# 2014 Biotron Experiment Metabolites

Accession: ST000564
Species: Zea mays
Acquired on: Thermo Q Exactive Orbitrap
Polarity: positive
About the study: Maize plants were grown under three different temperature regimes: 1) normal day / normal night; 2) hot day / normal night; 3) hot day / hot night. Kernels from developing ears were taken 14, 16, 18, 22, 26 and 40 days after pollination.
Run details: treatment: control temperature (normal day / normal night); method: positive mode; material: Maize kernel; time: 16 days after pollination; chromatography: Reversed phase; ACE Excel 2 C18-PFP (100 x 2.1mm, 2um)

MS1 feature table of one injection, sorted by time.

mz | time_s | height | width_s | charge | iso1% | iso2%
275.009 | 459 | 4.8e4 | 8 | - | - | -
383.094 | 460 | 4.0e5 | 4 | 1 | 20 | -
303.111 | 460 | 1.9e5 | 5 | - | - | -
320.124 | 460 | 1.2e5 | 9 | - | - | -
131.107 | 460 | 8.5e4 | 15 | - | - | -
532.167 | 460 | 8.5e4 | 5 | - | - | -
203.176 | 460 | 8.1e4 | 18 | - | - | -
285.560 | 461 | 1.4e5 | 5 | - | - | -
199.060 | 461 | 9.2e4 | 4 | - | - | -
220.547 | 461 | 7.3e4 | 4 | - | - | -
404.216 | 461 | 7.0e4 | 3 | - | - | -
241.060 | 462 | 2.6e5 | 4 | 2 | 26 | -
187.655 | 462 | 1.8e5 | 4 | - | - | -
83.518 | 462 | 1.7e5 | 4 | - | - | -
135.063 | 462 | 1.4e5 | 11 | - | - | -
104.532 | 462 | 1.3e5 | 4 | - | - | -
179.003 | 462 | 1.0e5 | 12 | - | - | -
178.649 | 462 | 9.3e4 | 6 | - | - | -
119.002 | 462 | 8.8e4 | 37 | - | - | -
195.969 | 462 | 6.6e4 | 16 | - | - | -
190.537 | 462 | 5.4e5 | 4 | 2 | 20 | -
323.074 | 462 | 3.4e5 | 4 | 1 | 15 | -
102.007 | 462 | 2.5e5 | 8 | - | - | -
416.132 | 462 | 2.3e5 | 5 | - | - | -
211.049 | 462 | 2.1e5 | 4 | - | - | -
73.533 | 462 | 1.9e5 | 10 | - | - | -
158.490 | 462 | 1.1e5 | 12 | - | - | -
200.053 | 462 | 9.1e4 | 8 | - | - | -
139.039 | 462 | 8.8e4 | 4 | - | - | -
177.958 | 462 | 6.7e4 | 42 | - | - | -
174.113 | 462 | 5.9e4 | 9 | - | - | -
112.040 | 462 | 5.4e4 | 3 | - | - | -
187.560 | 463 | 1.2e5 | 6 | - | - | -
82.020 | 463 | 1.1e5 | 7 | - | - | -
317.122 | 463 | 7.9e4 | 5 | - | - | -
83.038 | 463 | 6.8e4 | 13 | - | - | -
268.571 | 463 | 5.7e4 | 6 | - | - | -
150.121 | 463 | 5.1e4 | 11 | - | - | -
190.084 | 464 | 6.3e5 | 5 | - | - | -
192.066 | 464 | 2.1e5 | 5 | - | - | -
73.066 | 464 | 1.1e5 | 14 | - | - | -
147.067 | 464 | 7.1e4 | 3 | - | - | -
371.144 | 464 | 7.0e4 | 4 | - | - | -
292.069 | 464 | 6.4e4 | 4 | - | - | -
160.076 | 464 | 5.9e4 | 6 | - | - | -
217.050 | 464 | 1.7e5 | 4 | - | - | -
98.014 | 464 | 1.6e5 | 102 | - | - | -
196.537 | 464 | 9.9e4 | 4 | - | - | -
159.092 | 464 | 8.0e4 | 5 | - | - | -
376.100 | 464 | 6.9e4 | 5 | - | - | -
162.111 | 464 | 5.6e4 | 4 | - | - | -
289.050 | 464 | 5.5e4 | 4 | - | - | -
249.061 | 464 | 5.4e4 | 6 | - | - | -
79.019 | 465 | 2.9e5 | 43 | - | - | -
227.983 | 465 | 2.5e5 | 186 | - | - | -
180.100 | 465 | 2.4e5 | 15 | - | - | -
129.139 | 465 | 7.6e4 | 54 | - | - | -
165.642 | 465 | 6.4e4 | 4 | - | - | -
115.523 | 465 | 5.3e4 | 10 | - | - | -
133.500 | 465 | 5.1e4 | 9 | - | - | -
151.036 | 466 | 4.2e5 | 167 | - | - | -
92.523 | 466 | 3.6e5 | 107 | - | - | -
90.507 | 466 | 2.2e5 | 15 | - | - | -
158.118 | 466 | 1.6e5 | 22 | - | - | -
204.102 | 466 | 1.5e5 | 5 | - | - | -
183.989 | 466 | 1.1e5 | 136 | - | - | -
172.957 | 466 | 1.1e5 | 31 | - | - | -
209.573 | 466 | 1.0e5 | 5 | 2 | 23 | -
233.967 | 466 | 8.7e4 | 12 | - | - | -
209.004 | 466 | 4.9e4 | 15 | - | - | -
361.147 | 466 | 4.8e4 | 5 | - | - | -
266.121 | 466 | 1.4e5 | 5 | - | - | -
147.168 | 466 | 1.3e5 | 57 | - | - | -
156.991 | 466 | 8.2e4 | 111 | - | - | -
181.009 | 466 | 5.6e4 | 6 | - | - | -
73.532 | 467 | 2.2e5 | 4 | - | - | -
83.518 | 467 | 1.8e5 | 8 | - | - | -
131.011 | 467 | 5.4e4 | 10 | - | - | -
90.551 | 467 | 5.3e4 | 8 | - | - | -
193.086 | 467 | 5.2e4 | 5 | - | - | -
215.125 | 468 | 1.5e5 | 11 | - | - | -
88.510 | 468 | 1.2e5 | 56 | - | - | -
129.091 | 468 | 6.7e4 | 21 | - | - | -
174.022 | 468 | 6.2e4 | 3 | - | - | -
393.210 | 469 | 2.9e5 | 4 | 1 | 17 | -
388.255 | 469 | 2.1e5 | 4 | 1 | 22 | -
416.284 | 469 | 1.3e5 | 4 | - | - | -
255.944 | 469 | 1.0e5 | 11 | - | - | -
73.587 | 469 | 5.8e4 | 17 | - | - | -
371.228 | 469 | 5.8e4 | 4 | - | - | -
125.534 | 469 | 5.4e4 | 11 | - | - | -
126.990 | 469 | 7.3e4 | 14 | - | - | -
169.998 | 469 | 7.0e4 | 72 | - | - | -
89.009 | 469 | 6.9e4 | 16 | - | - | -
130.534 | 469 | 6.6e4 | 13 | - | - | -
105.022 | 469 | 5.5e4 | 6 | - | - | -
166.004 | 470 | 6.2e4 | 15 | - | - | -
73.532 | 471 | 2.2e5 | 6 | - | - | -
376.079 | 471 | 1.4e5 | 5 | - | - | -
221.577 | 471 | 7.9e4 | 4 | - | - | -
